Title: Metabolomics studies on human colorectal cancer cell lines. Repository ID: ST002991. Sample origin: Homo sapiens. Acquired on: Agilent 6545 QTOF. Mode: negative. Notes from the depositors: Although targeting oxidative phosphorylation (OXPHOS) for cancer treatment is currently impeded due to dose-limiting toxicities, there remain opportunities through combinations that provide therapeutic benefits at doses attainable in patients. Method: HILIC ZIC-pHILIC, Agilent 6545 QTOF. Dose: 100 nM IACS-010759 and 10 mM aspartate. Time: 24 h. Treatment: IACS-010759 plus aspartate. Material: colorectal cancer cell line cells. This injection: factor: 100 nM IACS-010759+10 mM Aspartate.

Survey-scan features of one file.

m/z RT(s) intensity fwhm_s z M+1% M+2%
635.141 995 2.9e4 14 1 24 18
272.107 995 2.8e4 17 - - -
613.160 995 2.2e4 11 1 28 -
367.105 995 2.1e4 45 1 17 -
161.060 995 1.7e4 26 - - -
657.122 995 1.6e4 16 1 28 17
305.044 995 1.2e4 14 - - -
306.076 996 2.9e6 17 1 9 4
306.118 996 4.0e5 9 - - -
307.098 996 1.4e5 16 - - -
328.058 996 4.4e4 22 - - -
679.106 996 1.5e4 18 - - -
304.080 996 1.3e4 16 - - -
143.046 997 1.9e4 17 - - -
261.072 997 1.9e4 14 - - -
350.040 1001 1.5e4 25 - - -
242.051 1006 1.2e4 43 - - -
88.040 1007 2.9e4 24 - - -
195.051 1008 3.8e4 16 1 11 -
71.014 1008 2.0e4 18 - - -
179.071 1008 1.7e4 14 - - -
113.024 1008 1.6e4 21 1 9 -
88.052 1008 1.6e4 22 - - -
89.037 1008 1.2e4 24 - - -
179.056 1009 3.5e4 14 1 8 -
89.024 1009 2.6e4 20 - - -
195.067 1010 2.0e4 15 1 11 -
182.058 1011 1.3e4 17 1 10 -
78.960 1012 2.1e4 18 - - -
78.969 1012 1.2e4 20 - - -
96.971 1013 3.9e4 15 - - -
96.981 1013 2.4e4 17 - - -
244.058 1014 1.4e4 15 - - -
177.056 1015 1.3e4 18 1 10 -
177.040 1016 2.3e4 18 - - -
326.108 1019 1.9e4 11 - - -
146.046 1020 1.7e6 18 1 4 1
102.056 1020 1.4e5 18 1 5 1
102.069 1020 7.2e4 18 - - -
128.035 1021 9.7e4 19 1 7 -
147.064 1021 4.0e4 19 - - -
128.049 1022 4.9e4 20 - - -
326.128 1022 1.7e4 10 - - -
168.028 1022 1.2e4 18 - - -
174.057 1023 2.3e4 15 - - -
326.126 1024 1.8e4 13 1 19 10
174.040 1024 4.4e4 14 - - -
314.096 1025 1.3e4 13 - - -
325.145 1029 5.5e4 20 - - -
313.133 1029 1.2e4 14 - - -
325.124 1029 1.0e5 19 - - -
108.013 1029 1.6e4 21 - - -
145.081 1030 3.7e5 5 - - -
313.112 1030 2.4e4 14 - - -
167.043 1030 1.8e4 20 - - -
101.072 1030 1.1e4 18 - - -
127.051 1031 6.1e4 18 - - -
319.026 1031 1.3e4 24 - - -
145.062 1031 1.2e6 16 - - -
127.065 1032 3.1e4 18 - - -
292.057 1034 1.7e4 12 - - -
426.020 1035 2.1e4 18 - - -
426.043 1035 1.1e4 13 - - -
304.089 1037 1.1e4 16 1 13 -
304.070 1037 2.1e4 15 1 11 -
125.010 1038 2.4e4 25 - - -
125.023 1038 1.3e4 15 - - -
124.007 1040 1.1e6 20 - - -
124.021 1040 3.9e5 24 - - -
126.005 1040 3.4e4 23 1 6 -
126.016 1040 1.9e4 11 - - -
79.958 1041 7.1e4 24 - - -
271.003 1042 1.5e4 20 1 9 -
79.968 1043 3.5e4 24 - - -
132.030 1045 7.1e5 12 1 4 1
132.043 1045 2.6e5 17 1 5 1
1045.006 1045 1.4e4 25 1 30 -
88.041 1045 1.1e5 17 - - -
88.052 1045 6.1e4 17 1 5 -
279.026 1045 1.3e4 15 - - -
114.020 1045 1.1e4 15 - - -
115.004 1047 2.0e4 18 1 8 -
154.012 1047 1.1e4 20 - - -
606.073 1051 2.8e4 18 1 23 7
117.019 1064 1.8e4 15 - - -
214.048 1065 1.5e4 15 - - -
147.030 1067 2.4e4 17 1 10 -
147.044 1067 1.1e4 18 - - -
294.903 1078 1.5e4 94 - - -
104.048 1082 4.2e4 19 1 5 -
400.867 1083 1.2e4 52 - - -
228.931 1083 1.3e4 97 - - -
104.035 1084 8.9e4 19 - - -
188.939 1085 1.7e4 95 - - -
334.895 1087 1.3e4 55 1 15 -
122.967 1087 2.5e4 78 - - -
122.981 1097 1.2e4 85 - - -
506.011 1107 1.8e4 5 - - -
527.970 1107 1.1e4 17 - - -
505.988 1110 3.9e4 17 1 16 -
